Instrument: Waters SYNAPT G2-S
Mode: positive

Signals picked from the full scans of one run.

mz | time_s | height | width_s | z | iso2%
175.085 | 758 | 2.9e2 | 39 | - | -
156.080 | 758 | 2.8e2 | 43 | - | -
190.109 | 758 | 2.2e2 | 59 | - | -
200.237 | 758 | 2.0e2 | 31 | - | -
163.087 | 758 | 1.9e2 | 31 | - | -
173.108 | 758 | 1.8e2 | 59 | - | -
327.826 | 758 | 1.6e2 | 36 | - | -
138.103 | 762 | 9.7e2 | 245 | - | -
109.077 | 762 | 6.4e2 | 230 | - | -
399.179 | 762 | 4.9e2 | 32 | - | -
153.115 | 762 | 4.5e2 | 47 | - | -
289.126 | 762 | 2.8e2 | 51 | - | -
359.200 | 762 | 2.7e2 | 39 | - | -
243.083 | 762 | 2.0e2 | 39 | - | -
269.134 | 762 | 1.9e2 | 39 | - | -
323.184 | 762 | 1.8e2 | 23 | - | -
166.134 | 762 | 1.8e2 | 31 | - | -
220.112 | 766 | 4.6e2 | 80 | - | -
191.130 | 766 | 2.6e2 | 51 | - | -
161.107 | 766 | 2.5e2 | 39 | - | -
139.915 | 766 | 2.0e2 | 44 | - | -
321.203 | 766 | 1.6e2 | 34 | - | -
371.162 | 770 | 1.4e3 | 41 | 1 | -
375.217 | 770 | 3.7e2 | 23 | - | -
771.609 | 770 | 3.2e2 | 64 | - | -
164.143 | 770 | 3.1e2 | 59 | - | -
165.102 | 770 | 3.0e2 | 63 | - | -
291.159 | 770 | 2.7e2 | 28 | - | -
225.111 | 770 | 2.5e2 | 39 | - | -
210.086 | 770 | 2.3e2 | 51 | - | -
745.599 | 770 | 1.3e2 | 52 | - | -
292.072 | 770 | 1.3e2 | 31 | - | -
201.111 | 774 | 5.2e2 | 55 | - | -
332.332 | 774 | 5.2e2 | 60 | - | -
139.098 | 774 | 3.3e2 | 36 | - | -
283.227 | 774 | 2.9e2 | 31 | - | -
208.891 | 774 | 2.8e2 | 20 | - | -
190.133 | 774 | 2.8e2 | 36 | - | -
277.176 | 774 | 2.5e2 | 28 | - | -
175.123 | 774 | 2.3e2 | 83 | - | -
291.870 | 774 | 1.9e2 | 20 | - | -
191.093 | 774 | 1.7e2 | 51 | - | -
136.113 | 779 | 8.1e2 | 258 | - | -
236.171 | 779 | 3.6e2 | 43 | - | -
178.134 | 779 | 3.2e2 | 32 | - | -
153.103 | 779 | 2.6e2 | 23 | - | -
331.224 | 779 | 2.2e2 | 36 | - | -
257.102 | 779 | 2.2e2 | 23 | - | -
335.125 | 782 | 1.4e3 | 59 | - | -
185.116 | 782 | 7.5e2 | 67 | - | -
133.076 | 782 | 3.2e2 | 41 | - | -
178.160 | 782 | 2.9e2 | 68 | - | -
263.162 | 782 | 2.9e2 | 31 | - | -
293.172 | 785 | 7.2e2 | 59 | - | -
239.089 | 785 | 7.1e2 | 64 | - | -
279.192 | 785 | 5.2e2 | 20 | - | -
361.147 | 785 | 4.5e2 | 60 | - | -
114.093 | 785 | 3.6e2 | 70 | - | -
233.913 | 785 | 3.5e2 | 55 | - | -
229.070 | 785 | 3.1e2 | 39 | - | -
329.229 | 785 | 2.7e2 | 51 | - | -
102.128 | 790 | 1.4e3 | 16 | - | -
339.158 | 790 | 1.2e3 | 20 | - | -
185.114 | 790 | 7.4e2 | 36 | - | -
309.204 | 790 | 3.4e2 | 75 | - | -
219.111 | 790 | 2.4e2 | 59 | - | -
105.955 | 793 | 1.4e3 | 28 | - | -
443.202 | 793 | 1.2e3 | 16 | - | -
437.873 | 793 | 1.2e3 | 13 | - | -
360.243 | 793 | 1.2e3 | 56 | - | -
128.144 | 793 | 1.1e3 | 16 | - | -
158.097 | 793 | 9.5e2 | 36 | - | -
301.162 | 793 | 9.3e2 | 28 | - | -
123.942 | 793 | 8.7e2 | 67 | - | -
125.108 | 793 | 7.9e2 | 20 | - | -
441.297 | 793 | 7.2e2 | 24 | - | -
146.981 | 793 | 7.0e2 | 25 | - | -
274.172 | 793 | 6.6e2 | 95 | - | -
162.103 | 793 | 6.6e2 | 72 | - | -
369.888 | 793 | 5.3e2 | 13 | - | -
193.133 | 793 | 4.9e2 | 108 | - | -
344.867 | 793 | 4.1e2 | 28 | - | -
439.872 | 793 | 3.9e2 | 20 | - | -
402.825 | 793 | 3.1e2 | 20 | - | -
272.156 | 793 | 3.0e2 | 44 | - | -
699.795 | 793 | 2.8e2 | 20 | - | -
269.209 | 793 | 2.6e2 | 41 | - | -
148.088 | 798 | 1.3e3 | 116 | - | -
252.876 | 798 | 1.0e3 | 20 | - | -
231.123 | 798 | 9.2e2 | 31 | - | -
178.122 | 798 | 9.2e2 | 20 | - | -
166.098 | 798 | 8.7e2 | 52 | - | -
687.204 | 798 | 8.5e2 | 25 | - | -
355.282 | 798 | 7.3e2 | 21 | - | -
216.128 | 798 | 7.1e2 | 36 | - | -
149.083 | 798 | 6.5e2 | 25 | - | -
385.292 | 798 | 6.4e2 | 16 | - | -
351.099 | 798 | 5.8e2 | 39 | - | -
426.830 | 798 | 5.8e2 | 12 | - | -
175.098 | 798 | 4.6e2 | 12 | - | -
176.119 | 798 | 4.3e2 | 127 | - | -
455.846 | 798 | 4.0e2 | 21 | - | -
290.074 | 798 | 3.7e2 | 43 | - | -
120.082 | 798 | 3.3e2 | 87 | - | -
192.138 | 798 | 3.2e2 | 87 | - | -
250.177 | 798 | 3.1e2 | 16 | - | -
137.965 | 807 | 1.5e3 | 24 | - | -
133.064 | 807 | 1.5e3 | 16 | - | -
130.933 | 807 | 7.5e2 | 12 | - | -
156.891 | 807 | 6.8e2 | 16 | - | -
143.997 | 807 | 5.4e2 | 12 | - | -
174.091 | 807 | 3.8e2 | 20 | - | -
108.962 | 810 | 1.3e3 | 20 | - | -
121.958 | 810 | 1.1e3 | 20 | - | -
184.885 | 810 | 1.0e3 | 16 | - | -
125.965 | 810 | 6.6e2 | 16 | - | -
154.967 | 810 | 3.5e2 | 39 | - | -
134.942 | 810 | 2.5e2 | 28 | - | -
221.896 | 810 | 1.5e2 | 35 | - | -
230.891 | 813 | 1.1e3 | 32 | - | -
122.964 | 813 | 1.1e3 | 20 | - | -
181.073 | 813 | 5.3e2 | 24 | - | -
241.884 | 813 | 4.5e2 | 23 | - | -
111.969 | 818 | 1.3e3 | 31 | - | -
116.976 | 818 | 1.2e3 | 62 | - | -
115.980 | 818 | 5.1e2 | 32 | - | -
127.980 | 818 | 4.0e2 | 51 | - | -
140.963 | 818 | 3.7e2 | 47 | - | -
138.959 | 818 | 3.6e2 | 36 | - | -
179.991 | 818 | 3.1e2 | 24 | - | -
155.965 | 818 | 1.7e2 | 43 | - | -
201.888 | 822 | 1.2e3 | 36 | - | -
138.963 | 822 | 4.9e2 | 39 | - | -
210.942 | 822 | 3.6e2 | 39 | - | -
139.963 | 822 | 3.5e2 | 35 | - | -
112.979 | 822 | 3.4e2 | 55 | - | -
131.951 | 826 | 1.4e3 | 47 | - | -
279.866 | 826 | 9.6e2 | 52 | - | -
135.993 | 826 | 7.4e2 | 32 | - | -
188.938 | 826 | 4.5e2 | 31 | - | -
113.941 | 826 | 4.4e2 | 31 | - | -
150.915 | 826 | 4.1e2 | 39 | - | -
138.985 | 826 | 3.8e2 | 36 | - | -
196.410 | 826 | 3.7e2 | 20 | - | -
106.992 | 826 | 2.0e2 | 36 | - | -
136.463 | 826 | 1.7e2 | 23 | - | -
247.893 | 830 | 1.3e3 | 31 | - | -
262.857 | 830 | 1.2e3 | 24 | - | -
101.941 | 830 | 1.1e3 | 32 | - | -
102.014 | 830 | 9.2e2 | 35 | - | -
307.860 | 830 | 9.1e2 | 31 | - | -
124.957 | 830 | 9.0e2 | 47 | - | -
193.917 | 830 | 8.1e2 | 31 | - | -
286.921 | 830 | 7.4e2 | 72 | - | -
234.863 | 830 | 4.3e2 | 57 | - | -
217.859 | 830 | 4.1e2 | 44 | - | -
210.934 | 830 | 3.9e2 | 44 | - | -
295.838 | 830 | 3.5e2 | 24 | - | -
261.907 | 830 | 3.4e2 | 31 | - | -
246.863 | 830 | 3.1e2 | 20 | - | -
157.898 | 830 | 2.1e2 | 31 | - | -
263.866 | 830 | 2.1e2 | 28 | - | -
293.855 | 830 | 1.9e2 | 36 | - | -
367.892 | 830 | 1.9e2 | 36 | - | -
189.944 | 830 | 1.8e2 | 36 | - | -
162.938 | 830 | 1.8e2 | 28 | - | -
237.935 | 834 | 1.2e3 | 51 | - | -
191.934 | 834 | 5.5e2 | 28 | - | -
322.890 | 834 | 3.2e2 | 44 | - | -
185.885 | 834 | 2.2e2 | 16 | - | -
199.945 | 834 | 2.1e2 | 24 | - | -
115.939 | 834 | 1.7e2 | 32 | - | -
297.836 | 834 | 1.4e2 | 42 | - | -
196.912 | 838 | 9.6e2 | 34 | - | -
303.883 | 838 | 5.2e2 | 32 | - | -
186.956 | 838 | 2.9e2 | 40 | - | -
183.957 | 838 | 2.8e2 | 49 | - | -
192.937 | 838 | 2.5e2 | 24 | - | -
103.009 | 838 | 2.3e2 | 31 | - | -
177.948 | 838 | 2.3e2 | 51 | - | -
221.911 | 838 | 1.8e2 | 39 | - | -
180.986 | 838 | 1.8e2 | 23 | - | -
231.892 | 838 | 1.7e2 | 32 | - | -
275.876 | 838 | 1.5e2 | 36 | - | -
194.928 | 841 | 4.8e2 | 36 | - | -
131.963 | 841 | 4.4e2 | 55 | - | -
392.815 | 841 | 4.2e2 | 54 | - | -
124.976 | 841 | 3.4e2 | 39 | - | -
367.827 | 841 | 2.8e2 | 54 | - | -
138.972 | 841 | 2.6e2 | 28 | - | -
264.933 | 841 | 1.8e2 | 20 | - | -
197.901 | 841 | 1.7e2 | 16 | - | -
232.985 | 841 | 1.4e2 | 23 | - | -
417.874 | 841 | 1.1e2 | 31 | - | -
195.088 | 846 | 4.3e2 | 20 | - | -
129.981 | 846 | 2.6e2 | 63 | - | -
183.922 | 846 | 2.5e2 | 32 | - | -
396.789 | 846 | 1.8e2 | 46 | - | -
197.910 | 849 | 6.8e2 | 21 | - | -
255.944 | 849 | 2.6e2 | 51 | - | -
207.113 | 849 | 2.0e2 | 28 | - | -
207.933 | 849 | 1.9e2 | 28 | - | -
425.833 | 849 | 1.6e2 | 49 | - | -
407.821 | 849 | 1.4e2 | 31 | - | -
170.981 | 849 | 1.4e2 | 53 | - | -
453.787 | 849 | 1.1e2 | 26 | - | -
212.937 | 849 | 1.1e2 | 23 | - | -
207.986 | 854 | 2.8e2 | 66 | - | -
233.879 | 854 | 1.9e2 | 36 | - | -
290.860 | 857 | 2.6e2 | 36 | - | -
161.096 | 857 | 1.9e2 | 49 | - | -
309.179 | 857 | 1.7e2 | 34 | - | -
220.108 | 857 | 1.3e2 | 34 | - | -
280.099 | 862 | 1.8e2 | 46 | - | -
386.834 | 862 | 1.3e2 | 31 | - | -
235.171 | 862 | 1.2e2 | 30 | - | -
282.907 | 862 | 1.1e2 | 18 | - | -
186.958 | 865 | 1.2e2 | 18 | - | -
132.905 | 865 | 8.2e1 | 23 | - | -
238.935 | 869 | 2.6e2 | 65 | - | -
168.924 | 869 | 1.8e2 | 34 | - | -
185.892 | 869 | 1.5e2 | 26 | - | -
251.900 | 872 | 3.1e2 | 62 | - | -
285.883 | 876 | 3.1e2 | 37 | - | -
266.917 | 876 | 2.4e2 | 18 | - | -
309.083 | 876 | 2.2e2 | 34 | - | -
310.936 | 880 | 1.9e2 | 38 | - | -
138.965 | 887 | 3.9e2 | 40 | - | -
